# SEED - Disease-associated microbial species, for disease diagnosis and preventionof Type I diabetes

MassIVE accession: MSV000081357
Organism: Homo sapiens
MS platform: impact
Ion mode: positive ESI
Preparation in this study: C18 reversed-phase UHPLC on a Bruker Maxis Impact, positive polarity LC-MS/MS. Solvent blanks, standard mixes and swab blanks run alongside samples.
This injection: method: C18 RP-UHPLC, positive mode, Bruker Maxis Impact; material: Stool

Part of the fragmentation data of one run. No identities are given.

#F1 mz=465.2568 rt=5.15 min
125.0987	4
147.1228	4
149.0632	10
249.1166	11
261.1210	4
277.0768	4
367.1864	5
462.2673	6
463.2749	33
465.2588	100

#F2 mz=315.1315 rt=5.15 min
105.0359	35
149.0638	100
150.0669	10
245.0756	6

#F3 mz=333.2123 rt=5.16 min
105.0363	27
121.0317	17
149.0640	100
150.0675	12
165.0587	18
195.1024	6
245.0762	5
247.0917	5
331.1974	6
333.2119	28

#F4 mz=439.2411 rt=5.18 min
109.1055	6
119.0874	5
149.0617	5
204.1828	10
245.0849	7
351.1932	13
436.2424	16
436.2860	100
437.2658	41
439.2409	65

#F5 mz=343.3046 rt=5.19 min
105.0355	57
105.0715	8
106.0407	11
121.1038	8
163.0797	68
227.0635	9
240.2386	100
241.2422	12
245.0756	17
263.0866	10

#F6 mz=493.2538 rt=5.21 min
125.0998	6
227.1343	6
249.1165	34
250.1217	6
267.1233	6
305.1462	16
490.2909	7
491.2751	20
491.3078	22
493.2548	100

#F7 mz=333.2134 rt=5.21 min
105.0363	41
109.1049	7
121.0312	14
135.1225	6
149.0641	100
150.0681	14
165.0590	36
166.0625	6
331.2002	11
333.2097	24

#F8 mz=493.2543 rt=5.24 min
125.1012	6
227.1345	6
249.1190	13
263.0890	8
305.1425	11
389.2356	6
490.3085	9
491.2769	36
491.3092	41
493.2551	100

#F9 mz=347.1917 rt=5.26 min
105.0356	14
109.1040	10
125.0980	9
149.0634	9
175.0906	13
245.0728	11
263.0886	14
345.1753	20
345.2158	12
347.1935	100

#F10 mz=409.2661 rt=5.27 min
227.0647	9
243.0970	5
245.0761	40
263.0880	41
369.1695	12
369.2010	5
387.1810	37
388.1846	6
407.2506	60
409.2670	100

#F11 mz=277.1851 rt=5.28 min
84.9611	5
95.0880	7
189.0485	5
215.0276	6
216.9470	8
234.9580	32
245.0789	5
252.9678	11
275.2855	8
277.1844	100

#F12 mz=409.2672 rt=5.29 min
114.0678	11
245.0774	24
247.0933	8
263.0863	21
351.1938	8
365.1749	13
387.1814	13
407.2525	68
407.2997	12
409.2673	100

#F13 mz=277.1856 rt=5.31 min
79.0564	3
81.0709	5
95.0882	7
105.0733	3
198.9366	4
234.9583	16
235.9606	3
245.0797	4
252.9711	9
277.1858	100

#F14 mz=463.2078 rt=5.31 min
227.1352	4
233.0841	6
245.0773	2
261.1143	6
347.1183	18
348.1254	3
460.2520	3
461.2630	16
461.2969	13
463.2066	100

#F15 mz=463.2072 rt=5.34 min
125.0998	5
133.1053	3
227.1339	3
233.0844	4
243.0901	3
245.1457	3
255.1671	3
347.1206	23
461.2632	14
463.2080	100

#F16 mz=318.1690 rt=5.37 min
105.0362	8
138.0950	8
149.0651	23
150.0674	20
177.0018	9
180.1080	100
181.1108	7
206.0561	17
224.0653	31
242.0769	43

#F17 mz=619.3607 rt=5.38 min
148.0770	14
180.1070	9
202.0895	58
315.1770	100
316.1792	21
327.1780	30
478.0029	11
540.0207	32
558.0306	11
619.3629	36

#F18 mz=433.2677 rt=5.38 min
149.0636	3
180.1074	9
263.0903	4
291.1680	3
335.1913	3
351.1892	4
363.1559	4
389.2294	8
431.2534	23
433.2667	100

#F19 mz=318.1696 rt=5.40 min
105.0353	13
121.0895	8
138.0946	12
149.0638	32
150.0682	24
180.1078	100
181.1104	9
206.0564	16
224.0658	32
242.0771	46

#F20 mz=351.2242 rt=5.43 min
95.0884	7
105.0371	9
227.0690	6
247.0954	9
263.0815	6
273.1054	7
333.2169	6
335.1975	10
349.2075	34
351.2230	100

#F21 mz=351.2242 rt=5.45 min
121.1024	4
123.0842	6
227.0654	5
245.0768	6
259.0907	7
291.1753	4
291.1982	6
335.1991	14
349.2128	31
351.2241	100

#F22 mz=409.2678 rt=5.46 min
245.0770	3
247.0909	2
249.1559	3
263.0889	2
269.1423	5
349.1764	2
353.2077	3
367.1878	4
407.2512	12
409.2687	100

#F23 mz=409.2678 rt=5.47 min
247.0955	2
269.1458	5
349.1776	3
353.2161	4
367.1870	3
371.2211	2
389.2305	2
407.2148	3
407.2489	8
409.2684	100

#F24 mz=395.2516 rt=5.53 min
209.0572	14
227.0660	39
245.0785	84
263.0884	100
264.0941	17
337.1165	15
353.2149	22
393.2341	25
393.2702	28
395.2528	93

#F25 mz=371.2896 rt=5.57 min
95.0882	9
125.1004	10
135.1204	10
149.0653	12
229.1489	10
245.0799	9
277.2274	11
357.2883	9
369.2762	14
371.2877	100

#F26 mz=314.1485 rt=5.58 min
105.0364	36
149.0639	100
150.0679	9
189.0486	7
213.0490	7
227.0672	15
231.0607	21
245.0785	33
249.0734	9
263.0879	17

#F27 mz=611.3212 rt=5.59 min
197.0835	5
211.1013	8
227.1348	5
337.1144	2
423.2121	18
424.2130	4
437.2281	12
438.2303	3
609.3389	5
611.3222	100

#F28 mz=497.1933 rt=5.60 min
233.0875	10
245.0772	5
261.1170	11
337.1155	6
381.1019	13
494.3222	7
495.2718	9
495.3041	15
495.3438	8
497.1922	100

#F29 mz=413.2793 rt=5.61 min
245.0750	2
263.0908	2
351.1957	1
353.2148	3
369.2075	1
371.2250	1
410.2703	1
411.2547	2
411.2811	2
413.2786	100

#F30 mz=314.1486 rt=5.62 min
105.0361	35
149.0643	100
150.0686	9
189.0493	11
213.0487	11
227.0653	17
231.0618	25
245.0779	44
249.0734	15
263.0890	24

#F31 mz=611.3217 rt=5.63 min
197.0851	3
211.1010	6
227.1354	4
337.1174	3
423.2111	20
424.2143	4
437.2275	9
438.2320	3
609.3450	5
611.3231	100

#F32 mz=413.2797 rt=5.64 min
107.0880	1
327.1949	1
353.2168	1
355.2745	1
369.2056	1
371.2175	1
410.2696	1
411.2461	1
411.2837	1
413.2796	100

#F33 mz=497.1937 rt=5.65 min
129.0559	2
233.0859	21
234.0908	4
261.1190	3
277.0778	6
381.1077	20
382.1072	4
494.3003	1
495.3044	4
497.1941	100

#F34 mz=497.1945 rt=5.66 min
129.0567	4
233.0864	26
234.0889	3
277.0778	9
375.1547	3
381.1073	25
382.1097	6
495.2780	2
495.3099	3
497.1941	100

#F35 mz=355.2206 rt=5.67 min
107.0880	8
145.1083	20
149.0643	8
191.0754	7
209.0863	12
231.0995	10
259.1284	9
309.2691	20
353.2099	16
355.2213	100

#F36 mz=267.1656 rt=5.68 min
105.0734	7
133.1046	7
135.0137	8
153.0273	6
181.0234	7
215.0262	12
233.0796	7
249.1554	26
265.1513	18
267.1657	100

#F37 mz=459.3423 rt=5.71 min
233.0872	4
245.1455	4
249.1227	4
261.1223	3
263.0871	4
371.2205	4
417.0998	4
457.2773	8
457.3290	27
459.3440	100

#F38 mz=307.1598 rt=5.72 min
125.0996	13
171.0386	14
189.0504	25
201.0518	11
209.0567	11
217.0842	17
227.0662	45
235.0918	12
245.0777	100
263.0894	45

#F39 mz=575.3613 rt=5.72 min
125.0998	50
171.1069	39
189.1180	61
227.1352	100
245.1479	31
261.1176	37
337.1155	86
369.2380	35
387.2513	43
573.3238	26

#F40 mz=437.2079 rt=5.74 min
119.0881	1
133.1062	1
245.0766	1
259.0947	1
303.1325	3
369.2087	1
371.2229	1
434.2770	1
435.2856	13
437.2077	100

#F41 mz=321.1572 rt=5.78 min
125.1001	15
189.0505	19
189.1205	9
209.0570	13
227.0675	54
245.0778	100
246.0812	11
263.0898	55
264.0927	10
301.1049	9

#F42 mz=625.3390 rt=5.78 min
211.1015	7
227.1362	6
437.2288	30
438.2319	7
478.0052	4
540.0238	9
558.0353	3
622.0486	85
623.0504	22
625.3394	100

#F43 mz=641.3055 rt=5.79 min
227.1355	50
245.0790	12
263.0893	24
301.1054	11
337.1156	9
415.1792	13
453.1946	81
454.1982	21
471.2056	39
641.3050	100

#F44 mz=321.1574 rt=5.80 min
97.1041	11
125.1002	13
171.0389	15
189.0498	24
209.0571	14
227.0667	41
245.0781	100
246.0814	11
263.0885	65
264.0923	9

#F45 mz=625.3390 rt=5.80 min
211.1014	8
227.1360	8
437.2287	26
438.2317	7
478.0061	3
540.0240	8
558.0323	3
622.0476	60
623.0517	16
625.3394	100

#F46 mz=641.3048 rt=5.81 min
227.1354	55
245.0776	12
263.0891	24
301.1059	10
337.1165	12
415.1793	13
453.1942	85
454.2001	21
471.2044	39
641.3044	100

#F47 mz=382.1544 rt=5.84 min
213.0448	100
245.0808	7
247.0931	9
335.1570	19
337.1851	8
355.1897	20
379.2605	13
379.2956	8
380.2604	7
382.1506	27

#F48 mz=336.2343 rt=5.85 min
81.0732	41
105.0362	33
107.0880	34
149.0662	42
179.0091	33
215.0249	35
245.0770	46
247.0946	37
294.2489	37
336.2342	100

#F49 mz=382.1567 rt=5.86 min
95.0859	5
123.1213	7
213.0441	100
259.0961	7
293.2261	6
335.1594	18
355.1941	14
356.1927	5
379.2626	8
380.2596	8

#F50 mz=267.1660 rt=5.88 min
98.9913	8
105.0487	7
121.1037	5
166.1289	7
209.0940	6
215.0307	7
217.0826	6
249.1540	16
265.1499	14
267.1665	100

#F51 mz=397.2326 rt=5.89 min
229.0843	12
247.0926	18
273.1079	10
335.2063	15
337.1127	13
351.1944	13
353.2137	35
369.2083	21
371.2227	13
397.2331	100

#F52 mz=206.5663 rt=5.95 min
77.0417	16
95.0527	17
105.0383	100
106.0433	6
117.0057	8
160.9986	31
179.0084	62
180.0146	5
197.0206	90
198.0217	5

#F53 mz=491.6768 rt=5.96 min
105.0379	44
149.0663	66
215.0323	10
285.0775	9
334.1115	100
335.1144	14
371.0966	15
389.1078	10
475.1270	34
476.1305	10

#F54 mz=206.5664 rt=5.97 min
77.0416	20
95.0531	21
105.0387	100
106.0420	7
117.0041	9
160.9980	20
179.0102	54
184.0124	5
197.0211	81
198.0237	6

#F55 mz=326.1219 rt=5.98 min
95.0535	4
105.0379	89
106.0414	7
149.0665	100
150.0707	9
181.0433	5
199.0541	15
207.0598	5
225.0714	10
303.0841	5

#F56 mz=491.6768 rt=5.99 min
105.0379	42
149.0663	64
215.0323	10
285.0773	9
334.1114	100
335.1140	14
371.0966	14
389.1075	10
475.1270	34
476.1302	10

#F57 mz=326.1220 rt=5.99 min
95.0532	5
105.0381	83
106.0418	6
149.0663	100
150.0704	11
181.0417	6
199.0539	14
207.0605	5
225.0708	9
303.0837	6

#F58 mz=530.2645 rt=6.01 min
105.0381	25
149.0662	45
285.0764	6
334.1116	100
335.1137	11
371.0970	10
389.1074	7
475.1272	21
476.1302	5
493.1372	15

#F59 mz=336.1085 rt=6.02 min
105.0378	100
106.0413	9
149.0661	88
150.0696	12
160.9982	13
179.0093	29
197.0205	48
215.0319	69
267.0660	8
285.0763	9

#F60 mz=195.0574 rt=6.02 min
77.0408	7
95.0526	35
105.0405	100
106.0421	9
117.0046	8
135.0504	12
160.9975	8
179.0094	44

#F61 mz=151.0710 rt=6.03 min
77.0415	24
95.0528	33
96.0563	4
105.0393	100
106.0426	13
149.0657	16

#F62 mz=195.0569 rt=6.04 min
77.0422	21
95.0526	38
105.0383	100
106.0490	6
107.0522	14
117.0037	11
135.0488	11
137.0907	5
160.9974	25
179.0084	51

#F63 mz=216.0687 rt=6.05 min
77.0418	11
95.0527	21
105.0381	100
106.0412	3
117.0055	6
160.9974	30
179.0086	50
184.0117	3
197.0202	98
198.0227	4

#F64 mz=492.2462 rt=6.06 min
105.0369	73
149.0653	92
184.0807	63
215.0318	19
285.0764	19
334.1106	100
335.1116	18
373.2383	32
475.1234	30
489.2995	21

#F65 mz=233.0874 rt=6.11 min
105.0384	38
131.0066	38
149.0185	56
153.0284	37
171.0399	77
189.0492	81
201.0494	26
209.0550	31
215.0300	36
227.0672	100

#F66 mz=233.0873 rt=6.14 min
131.0069	22
149.0178	21
153.0303	23
171.0389	30
189.0516	53
201.0529	17
203.0654	17
209.0565	22
215.0334	18
227.0663	100

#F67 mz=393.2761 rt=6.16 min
229.0853	3
245.0799	6
247.0953	10
261.1111	3
263.0862	4
309.1820	4
355.2290	10
373.2389	18
391.2585	10
393.2759	100

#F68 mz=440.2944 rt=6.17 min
261.1108	10
299.2702	50
300.2699	9
337.2191	7
355.2302	28
371.2205	11
373.2394	100
374.2432	12
391.2513	30
392.2688	8

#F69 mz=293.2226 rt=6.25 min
95.0515	19
151.1177	82
174.9992	12
193.0108	20
215.0295	12
215.0706	15
245.0771	11
249.0723	18
291.2053	17
293.2219	100

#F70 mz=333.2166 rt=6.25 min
105.0371	37
149.0652	100
150.0690	14
197.0220	7
215.0323	8
215.0675	6
247.0966	12
249.0727	15
331.2002	9
333.2170	21

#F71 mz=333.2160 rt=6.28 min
105.0369	40
149.0653	100
150.0682	18
215.0343	5
217.0828	5
233.0799	9
247.0939	16
249.0730	12
331.2011	8
333.2180	16

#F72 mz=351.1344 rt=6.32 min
81.0733	6
119.0912	5
149.0659	5
151.1187	7
217.0834	6
277.1399	4
311.2018	6
329.2107	9
349.2109	12
351.1341	100

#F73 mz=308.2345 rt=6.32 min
107.0886	9
122.0644	14
164.1134	95
192.1454	100
193.1495	21
207.1471	14
215.0322	16
262.2252	11
288.2050	10
290.2253	24

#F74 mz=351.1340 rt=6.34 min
105.0409	5
133.1057	9
151.1173	9
165.0984	6
245.0822	6
311.1989	5
312.2052	6
329.2130	7
349.2149	6
351.1337	100

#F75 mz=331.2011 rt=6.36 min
95.0880	6
105.0360	29
119.0541	35
149.0652	100
150.0690	11
163.0825	38
311.2033	5
329.1822	9
329.2072	9
331.2020	32

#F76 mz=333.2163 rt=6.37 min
105.0376	22
149.0657	100
150.0690	12
197.0202	5
209.0845	5
215.0308	7
215.0688	4
231.1048	4
331.2009	30
333.2173	50

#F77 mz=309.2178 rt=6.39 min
91.0551	3
123.0491	13
151.1174	4
165.0976	66
166.1021	4
179.1136	8
193.1297	100
194.1339	11
263.2116	6
291.2053	4

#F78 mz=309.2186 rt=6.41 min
105.0386	11
123.0489	15
131.0898	5
165.0979	100
166.1010	10
179.1126	14
193.1301	93
194.1327	8
245.1964	5
263.2101	8

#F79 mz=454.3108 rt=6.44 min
95.0878	5
155.0188	7
282.2925	14
283.2939	5
313.2868	100
314.2907	27
351.1978	10
369.2100	12
405.1835	6
451.2869	5

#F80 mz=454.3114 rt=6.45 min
155.0166	4
239.2489	5
282.2923	15
283.2947	5
313.2867	100
314.2901	21
351.1993	8
369.2110	10
405.1814	7
451.2522	4

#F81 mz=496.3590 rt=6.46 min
86.0996	5
104.1110	23
125.0049	7
184.0811	100
185.0838	7
258.1221	4
313.2865	8
478.3509	4
496.3613	19

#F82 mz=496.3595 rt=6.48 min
86.0998	5
104.1112	20
125.0053	5
184.0810	100
185.0839	7
313.2864	5
478.3498	4
496.3583	18

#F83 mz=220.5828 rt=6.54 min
77.0426	10
95.0526	16
105.0383	71
117.0051	6
160.9971	20
179.0097	50
197.0213	63
215.0320	100
216.0358	9
217.0838	8

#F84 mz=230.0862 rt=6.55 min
77.0419	10
95.0529	10
105.0378	87
106.0413	3
117.0061	3
160.9978	22
179.0101	39
197.0209	68
215.0324	100
216.0366	7

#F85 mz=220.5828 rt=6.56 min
77.0416	11
95.0534	11
105.0387	81
160.9988	21
179.0090	45
180.0087	7
197.0210	67
199.0714	8
215.0312	100
217.0857	8

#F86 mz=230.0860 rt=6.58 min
77.0415	7
95.0527	14
105.0388	82
117.0050	3
160.9986	20
179.0093	43
180.0095	4
197.0215	75
215.0317	100
216.0394	4

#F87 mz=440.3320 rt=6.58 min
98.9882	4
155.0169	10
266.2958	100
267.3001	21
284.3076	20
335.2021	6
353.2178	7
364.2783	4
437.3044	5
438.3149	13

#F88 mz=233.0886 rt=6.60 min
77.0419	8
95.0530	9
105.0383	69
106.0403	6
160.9982	17
179.0092	37
197.0207	74
198.0242	6
215.0321	100
216.0349	7

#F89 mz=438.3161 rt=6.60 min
98.9892	8
105.0378	9
155.0177	16
155.0758	6
266.2953	100
267.2993	23
284.3071	28
364.2783	9
435.2908	7
438.3174	12

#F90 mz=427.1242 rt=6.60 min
105.0378	100
163.0825	57
179.0096	19
197.0228	24
215.0326	52
345.2129	16
365.1515	44
399.1325	15
419.1967	20
427.1230	58

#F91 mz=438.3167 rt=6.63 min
84.0859	4
155.0176	10
155.0756	8
266.2955	100
267.2992	18
284.3076	22
285.3105	5
364.2790	5
371.1791	3
438.3163	9

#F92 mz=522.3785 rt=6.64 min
86.1007	5
104.1113	25
125.0047	7
184.0814	100
185.0859	8
258.1196	4
339.3035	5
504.3674	6
519.3477	4
522.3774	25

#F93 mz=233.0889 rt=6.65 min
77.0428	10
105.0377	63
160.9996	10
179.0100	30
193.0413	4
197.0203	57
198.0235	7
203.0685	4
215.0320	100
216.0353	9

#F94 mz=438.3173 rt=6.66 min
105.0375	14
155.0775	32
266.2957	100
267.2968	20
284.3060	27
335.2061	10
337.2206	21
371.1725	9
435.2902	11
438.3121	17

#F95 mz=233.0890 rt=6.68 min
77.0424	7
95.0531	10
105.0382	63
106.0421	6
160.9987	19
179.0091	41
197.0214	68
198.0256	5
215.0323	100
216.0347	9

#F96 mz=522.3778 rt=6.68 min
104.1112	29
105.0383	11
125.0041	5
163.0831	8
184.0816	100
185.0862	8
339.3046	7
362.1433	7
519.3505	7
522.3767	22

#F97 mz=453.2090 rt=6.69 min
104.1115	3
105.0387	7
155.0756	3
163.0837	4
331.1660	16
332.1658	4
337.2189	4
450.3047	3
451.3258	5
453.2084	100

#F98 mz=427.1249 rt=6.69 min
105.0380	100
163.0830	51
179.0094	20
197.0215	59
215.0326	74
323.0944	18
337.2203	27
365.1523	22
399.1294	34
427.1257	48

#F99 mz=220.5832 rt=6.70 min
77.0418	12
95.0530	12
105.0390	74
106.0419	7
160.9986	16
179.0104	45
197.0216	79
198.0271	5
215.0327	100
216.0365	6

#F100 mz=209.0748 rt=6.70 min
77.0417	8
95.0531	22
105.0391	100
117.0064	9
160.9994	28
179.0090	44
185.0578	7
189.0510	8
197.0221	88
199.0739	6

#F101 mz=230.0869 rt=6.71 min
77.0417	6
95.0533	10
105.0386	74
106.0416	3
117.0061	3
160.9985	19
179.0103	39
197.0213	68
215.0326	100
216.0350	4

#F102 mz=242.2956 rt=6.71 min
95.0528	8
105.0387	85
106.0422	6
160.9988	18
179.0103	36
197.0214	79
198.0261	7
215.0328	100
216.0345	10
233.0451	7

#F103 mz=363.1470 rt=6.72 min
95.0537	4
105.0383	100
106.0414	12
160.9988	6
163.0833	41
164.0868	11
179.0102	11
197.0214	22
215.0327	30
243.1109	11

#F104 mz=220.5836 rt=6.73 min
77.0425	11
95.0526	12
105.0388	70
117.0059	5
160.9981	15
179.0103	36
197.0220	64
198.0245	5
215.0331	100
216.0390	6

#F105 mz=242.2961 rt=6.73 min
77.0412	8
95.0537	5
105.0387	70
106.0411	9
160.9994	17
179.0097	38
197.0219	59
215.0333	100
216.0365	11
242.2963	16

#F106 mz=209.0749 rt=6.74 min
56.9683	6
77.0404	9
84.9638	5
95.0528	22
105.0390	100
106.0428	6
149.0695	8
160.9984	17
179.0103	37
197.0222	61

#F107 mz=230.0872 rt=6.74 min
77.0422	6
95.0535	11
105.0386	79
117.0061	4
160.9994	18
179.0105	43
197.0218	72
215.0332	100
216.0373	4

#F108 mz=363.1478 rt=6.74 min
95.0533	4
105.0382	100
106.0418	14
160.9986	6
163.0834	45
164.0867	13
179.0102	12
197.0219	23
215.0329	31
243.1108	14

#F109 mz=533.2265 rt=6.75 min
105.0383	88
163.0835	100
215.0329	14
301.1244	31
362.1456	79
381.1197	15
399.1304	53
503.1614	90
504.1649	28
521.1722	28

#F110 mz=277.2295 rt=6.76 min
93.0738	7
107.0898	13
133.1062	6
147.1228	9
151.1193	7
160.9987	18
179.0103	48
197.0216	77
215.0333	100
216.0390	7

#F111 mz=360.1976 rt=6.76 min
105.0384	100
106.0416	6
160.9995	4
163.0835	87
164.0871	8
179.0102	8
197.0217	15
215.0329	21

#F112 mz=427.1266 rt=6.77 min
105.0388	100
163.0827	51
179.0110	30
197.0219	47
215.0330	84
323.0976	27
337.2206	37
338.2256	16
399.1312	33
427.1254	38

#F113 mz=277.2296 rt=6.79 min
81.0374	14
81.0742	9
93.0734	10
95.0554	12
105.0396	8
161.0001	17
179.0097	35
197.0215	52
215.0331	100
273.1497	16

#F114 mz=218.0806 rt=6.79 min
77.0417	9
95.0529	18
105.0384	77
117.0066	6
150.9930	8
160.9988	15
179.0098	49
197.0219	71
215.0336	100
216.0386	7

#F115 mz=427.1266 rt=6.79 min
105.0391	100
163.0834	47
179.0117	37
197.0220	58
215.0330	97
323.0960	22
337.2207	77
355.2333	26
399.1303	29
427.1246	37

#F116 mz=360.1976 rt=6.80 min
105.0383	93
106.0415	5
163.0833	100
164.0866	7
179.0097	7
197.0214	10
215.0331	16
319.0637	4

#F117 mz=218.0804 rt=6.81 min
77.0424	11
95.0536	13
105.0394	69
117.0051	6
160.9976	14
179.0095	39
197.0212	64
203.0701	9
215.0333	100
216.0370	8

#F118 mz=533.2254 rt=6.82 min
105.0383	99
163.0827	100
301.1242	29
362.1428	77
381.1194	22
399.1297	72
503.1584	73
504.1670	25
521.1731	37
531.3843	46
